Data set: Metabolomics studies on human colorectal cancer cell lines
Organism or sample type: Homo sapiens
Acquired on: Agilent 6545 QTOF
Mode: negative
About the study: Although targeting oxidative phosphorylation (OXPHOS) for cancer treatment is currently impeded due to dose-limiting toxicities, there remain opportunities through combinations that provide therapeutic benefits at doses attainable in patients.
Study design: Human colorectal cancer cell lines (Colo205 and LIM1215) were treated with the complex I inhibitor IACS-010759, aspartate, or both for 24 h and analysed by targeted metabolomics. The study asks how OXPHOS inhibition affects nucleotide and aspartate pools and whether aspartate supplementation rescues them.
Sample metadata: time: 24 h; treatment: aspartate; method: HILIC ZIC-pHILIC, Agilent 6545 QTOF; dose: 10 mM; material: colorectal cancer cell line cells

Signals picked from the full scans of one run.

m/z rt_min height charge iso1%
116.929 30.15 3.9e3 - -
194.906 30.16 9.1e3 - -
223.188 30.16 5.4e3 - -
194.922 30.16 4.2e3 - -
116.941 30.16 3.0e3 - -
617.093 30.16 2.4e3 - -
238.979 30.17 1.2e4 - -
223.170 30.17 1.2e4 1 14
144.060 30.17 7.9e3 - -
267.160 30.17 7.7e3 - -
93.035 30.17 4.0e3 - -
267.180 30.17 3.9e3 - -
188.982 30.17 3.5e3 - -
228.990 30.17 3.1e3 - -
638.953 30.18 1.1e4 1 23
194.988 30.18 1.0e4 - -
288.994 30.18 9.9e3 - -
488.987 30.18 9.9e3 - -
131.006 30.18 7.6e3 - -
170.996 30.18 5.6e3 - -
238.996 30.18 4.8e3 - -
322.976 30.18 4.4e3 - -
372.974 30.18 3.6e3 - -
240.998 30.18 3.5e3 - -
256.236 30.18 2.5e3 - -
173.007 30.18 2.4e3 - -
322.998 30.18 2.4e3 - -
338.993 30.19 1.2e4 - -
388.990 30.19 1.0e4 - -
588.957 30.19 9.9e3 - -
430.973 30.19 7.6e3 - -
688.949 30.19 6.4e3 - -
283.283 30.19 5.4e3 - -
480.970 30.19 5.2e3 - -
195.005 30.19 5.1e3 - -
172.990 30.19 4.5e3 - -
430.996 30.19 4.3e3 - -
530.967 30.19 2.7e3 - -
171.013 30.19 2.7e3 - -
272.883 30.19 2.6e3 - -
